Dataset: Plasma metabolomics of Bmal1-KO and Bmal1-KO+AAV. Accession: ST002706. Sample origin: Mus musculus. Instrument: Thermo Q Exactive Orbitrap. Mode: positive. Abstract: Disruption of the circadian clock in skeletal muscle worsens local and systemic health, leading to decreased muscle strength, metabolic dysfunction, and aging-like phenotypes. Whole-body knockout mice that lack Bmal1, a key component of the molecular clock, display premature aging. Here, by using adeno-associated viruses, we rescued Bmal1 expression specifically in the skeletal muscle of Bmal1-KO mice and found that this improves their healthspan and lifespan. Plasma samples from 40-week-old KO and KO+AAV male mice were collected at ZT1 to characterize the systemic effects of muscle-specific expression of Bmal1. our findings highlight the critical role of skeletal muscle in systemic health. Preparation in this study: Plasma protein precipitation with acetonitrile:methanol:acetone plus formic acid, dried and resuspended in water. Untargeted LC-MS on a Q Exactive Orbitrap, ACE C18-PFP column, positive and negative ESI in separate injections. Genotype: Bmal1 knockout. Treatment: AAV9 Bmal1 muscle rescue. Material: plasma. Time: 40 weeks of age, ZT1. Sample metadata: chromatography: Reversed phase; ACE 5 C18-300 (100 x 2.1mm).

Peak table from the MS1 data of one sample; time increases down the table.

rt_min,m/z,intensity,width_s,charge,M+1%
12.50,361.272,6.2e5,3,1,26
12.51,129.127,2.9e5,4,1,9
12.51,621.302,2.7e5,3,1,34
12.52,357.278,1.9e5,3,1,27
12.53,468.307,2.3e5,3,1,26
12.53,380.255,6.5e5,3,1,21
12.54,476.276,1.5e5,3,1,28
12.55,231.231,1.5e5,3,1,19
12.55,177.054,8.9e5,3,1,11
12.55,223.096,4.3e5,3,1,12
12.55,149.023,3.9e5,5,1,9
12.55,245.078,2.4e5,3,1,14
12.56,354.284,1.1e6,3,1,17
12.56,163.132,1.4e5,10,-,-
12.57,81.521,3.8e5,5,-,-
12.60,273.205,1.9e5,3,1,16
12.61,81.521,3.4e5,1,-,-
12.61,227.163,1.3e5,5,1,16
12.62,579.291,2.4e5,3,1,30
12.62,597.302,1.3e5,3,1,31
12.63,288.252,1.4e5,3,1,19
12.63,95.044,2.0e5,92,-,-
12.64,81.521,3.5e5,2,-,-
12.64,603.291,6.4e5,3,1,32
12.64,621.302,3.0e5,3,1,34
12.64,643.283,1.4e5,3,1,33
12.66,414.214,1.4e5,3,1,24
12.66,421.316,1.0e6,3,1,27
12.66,81.521,3.2e5,1,-,-
12.66,768.536,1.8e5,2,1,55
12.66,371.327,1.4e5,4,1,27
12.67,407.300,2.3e5,3,1,26
12.67,99.531,1.0e6,98,-,-
12.67,243.195,2.2e5,3,1,13
12.68,211.169,1.5e5,8,1,17
12.68,213.184,3.9e5,4,1,15
12.68,542.323,3.1e5,3,1,31
12.69,476.276,3.8e5,3,1,27
12.70,502.292,3.8e5,4,1,29
12.70,490.289,2.6e5,3,1,25
12.71,81.521,3.3e5,3,-,-
12.71,209.153,2.3e5,4,1,15
12.71,193.122,1.3e5,4,1,14
12.72,111.117,3.1e5,4,1,10
12.72,544.338,3.0e5,4,1,30
12.72,500.276,1.5e5,3,1,25
12.72,478.292,1.4e5,3,1,29
12.73,235.132,1.1e6,5,1,15
12.73,81.521,4.0e5,2,-,-
12.73,257.114,2.0e5,4,1,14
12.75,368.278,2.2e5,4,1,22
12.75,122.547,5.2e5,57,-,-
12.77,256.263,2.1e5,4,1,19
12.77,81.521,3.4e5,4,-,-
12.78,494.323,9.9e5,3,1,27
12.78,516.305,1.4e5,3,1,23
12.78,278.638,1.2e5,3,2,37
12.79,540.305,4.1e5,3,1,29
12.80,520.336,3.4e5,5,1,23
12.80,564.305,2.4e5,3,1,32
12.83,195.137,3.1e5,3,1,10
12.83,452.276,2.0e5,3,1,23
12.84,512.334,4.8e5,3,1,30
12.84,81.521,3.4e5,3,-,-
12.86,223.169,1.6e5,4,1,13
12.86,241.179,1.5e5,4,1,16
12.87,214.252,2.8e5,5,1,15
12.88,415.210,3.2e5,3,1,28
12.88,437.192,2.4e5,3,1,26
12.88,432.237,2.3e5,3,1,25
12.88,453.166,1.7e5,3,1,27
12.90,344.278,1.8e5,3,1,20
12.91,197.153,6.3e5,4,1,12
12.91,213.184,4.3e5,6,1,15
12.94,266.638,3.0e5,4,2,27
12.94,119.090,2.0e5,91,1,8
12.94,532.279,1.9e5,3,1,27
12.96,566.323,2.5e5,3,1,37
12.96,193.122,2.3e5,3,1,14
12.96,441.335,1.4e5,3,1,31
12.97,230.247,4.2e5,4,1,16
12.97,183.174,4.1e5,4,1,13
12.99,227.200,3.5e5,4,1,16
12.99,81.521,3.1e5,3,-,-
12.99,258.623,1.3e5,3,2,26
12.99,500.273,1.7e5,3,1,29
13.00,338.289,1.7e5,3,1,24
13.00,321.262,1.2e5,3,1,18
13.01,227.127,9.5e5,3,1,13
13.01,249.109,3.8e5,3,1,13
13.01,244.153,1.5e5,3,1,11
13.01,251.163,1.4e5,3,1,16
13.02,524.273,2.2e5,3,1,35
13.02,482.323,1.8e5,3,1,25
13.02,270.623,1.4e5,3,2,27
13.03,277.236,2.8e5,3,1,16
13.03,294.263,2.1e5,3,1,21
13.03,808.582,1.4e5,13,-,-
13.03,548.273,2.9e5,3,1,32
13.03,282.623,2.1e5,3,2,29
